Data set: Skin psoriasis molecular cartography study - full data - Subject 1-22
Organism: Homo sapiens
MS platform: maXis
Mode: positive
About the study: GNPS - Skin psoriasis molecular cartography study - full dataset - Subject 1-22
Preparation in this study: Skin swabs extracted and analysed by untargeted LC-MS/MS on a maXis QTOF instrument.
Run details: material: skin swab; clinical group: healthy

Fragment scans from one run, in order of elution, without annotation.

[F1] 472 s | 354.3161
75.0256: 69
79.0203: 69
99.0622: 35
117.0723: 42
118.0728: 39
131.0907: 125
135.0867: 51
139.0859: 48
147.0758: 35
151.1461: 34
163.1174: 57
167.1158: 48
247.2167: 44
275.2397: 35
301.2704: 59
313.2940: 231
314.2872: 51
331.3026: 999
331.9035: 35
332.3026: 360
349.3078: 44
354.3176: 984

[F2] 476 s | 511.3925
133.0864: 111
175.1456: 237
177.1143: 94
177.1664: 145
185.1321: 76
187.1468: 161
189.1622: 95
191.1821: 94
201.1647: 234
203.1808: 417
235.1655: 78
247.1670: 76
249.1844: 98
261.1834: 114
262.1877: 108
263.1988: 213
391.3348: 183
392.3498: 84
451.3549: 382
452.3666: 181
453.3664: 152
511.3967: 999

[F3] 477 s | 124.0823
83.0601: 74
124.0857: 999

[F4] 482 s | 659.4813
89.0576: 247
97.1004: 252
117.0876: 148
133.0851: 999
166.0921: 155
177.1107: 876
221.1377: 289
265.1753: 153
289.1598: 261
297.3098: 175
331.1825: 183
333.1888: 198
377.2138: 534
421.2424: 250
463.2490: 154
524.8224: 156
650.9721: 157
653.4386: 257
653.9384: 245
657.3582: 160
657.4637: 160
659.4768: 523

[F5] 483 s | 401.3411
93.0731: 109
99.0387: 84
127.0766: 96
157.1041: 96
163.1084: 134
163.1453: 94
178.1288: 90
181.1175: 134
187.1025: 151
189.1263: 101
199.1496: 199
202.1327: 113
225.1667: 113
229.1685: 149
247.1687: 109
247.2380: 88
253.1940: 134
254.2015: 138
287.2376: 111
365.3223: 168
381.3582: 113
401.3369: 999

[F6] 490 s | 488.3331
83.0919: 45
89.0601: 179
99.1152: 91
125.1278: 42
133.0846: 397
166.0922: 77
177.1131: 297
195.1335: 91
210.1178: 101
221.1369: 43
232.1333: 73
323.7495: 44
351.2042: 156
356.2807: 60
377.2017: 53
385.3740: 90
459.2833: 54
477.3464: 59
478.3358: 104
481.2626: 87
482.2786: 66
488.3345: 999

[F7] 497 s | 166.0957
85.0434: 69
120.0786: 68
124.0867: 288
125.0695: 61
166.0980: 999

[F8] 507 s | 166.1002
83.0602: 68
124.0875: 395
125.0897: 68
148.0740: 53
149.0715: 70
166.0982: 999

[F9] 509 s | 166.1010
82.0256: 57
97.0501: 33
124.0873: 239
126.0837: 48
132.1361: 21
148.0836: 33
151.0085: 29
166.0971: 999

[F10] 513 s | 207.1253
107.0863: 338
148.0812: 471
164.1201: 67
165.1131: 999
166.1033: 425

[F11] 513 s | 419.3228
85.1029: 407
127.1474: 999
128.1567: 164
139.0792: 84
149.0217: 843
150.0239: 175
151.0703: 114
163.1370: 84
167.0351: 293
233.2288: 89
273.2510: 110
275.1609: 261
276.1631: 89
293.1345: 89
293.1704: 504
295.1149: 89
299.2220: 126
313.2177: 76
335.1911: 126
361.1667: 82
387.2778: 93
417.2441: 143

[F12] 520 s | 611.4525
113.0751: 34
159.0810: 22
165.0863: 22
183.1355: 19
195.1367: 17
213.1094: 16
223.1294: 17
291.1134: 21
291.2118: 34
295.2253: 17
297.0445: 19
305.1695: 19
365.3118: 19
411.3735: 18
450.3307: 17
487.3152: 21
593.4990: 18
595.7430: 19
597.4855: 17
609.4057: 19
609.4785: 17
611.4482: 999

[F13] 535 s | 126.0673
125.0839: 690
126.0669: 999
126.0869: 246
126.1096: 65

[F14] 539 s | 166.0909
124.0876: 999
124.8521: 56
125.0695: 271
125.0878: 149
148.0847: 146
150.0711: 115

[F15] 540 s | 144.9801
85.0409: 70
103.0475: 82
103.9564: 62
104.0432: 240
121.9655: 684
132.0011: 42
144.9811: 999

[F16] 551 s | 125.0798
124.0379: 8
124.0871: 999
124.8489: 10
125.0406: 9
125.0832: 236

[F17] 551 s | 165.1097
84.0413: 69
124.0903: 461
125.0711: 114
165.1117: 999

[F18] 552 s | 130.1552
86.0955: 64
112.0338: 65
123.0104: 18
130.1590: 999

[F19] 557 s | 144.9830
85.0385: 135
104.0457: 149
121.9657: 999
123.9666: 56
131.9652: 78
144.9813: 898

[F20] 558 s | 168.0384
99.0819: 390
109.0010: 289
109.0715: 123
125.0830: 492
126.0495: 176
126.0682: 192
150.0637: 262
150.8169: 96
151.0100: 999
152.0132: 449

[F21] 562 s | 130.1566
129.0966: 63
129.9971: 42
130.0588: 87
130.0883: 102
130.1587: 999

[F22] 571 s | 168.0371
109.0032: 410
124.0809: 208
150.0619: 398
151.0093: 294
152.0105: 729
168.0386: 999

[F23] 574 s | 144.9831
103.9530: 90
104.0423: 194
121.9624: 999
131.9592: 242
144.9807: 986

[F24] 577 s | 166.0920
124.0851: 999
125.1089: 67
148.0807: 75
149.0705: 87

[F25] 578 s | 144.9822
85.0390: 118
102.0768: 114
104.0459: 99
121.9650: 999
127.1447: 34
128.0703: 82
131.9617: 108
144.9806: 772

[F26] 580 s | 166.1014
107.0569: 98
124.0871: 999
125.0815: 212
131.1099: 45
150.0642: 148

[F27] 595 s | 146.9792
80.9475: 134
103.0487: 118
104.0429: 489
105.0482: 160
121.9688: 134
123.9649: 999
130.0296: 235
146.9787: 494

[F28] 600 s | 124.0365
123.0905: 116
123.9592: 6
124.0378: 35
124.0861: 999
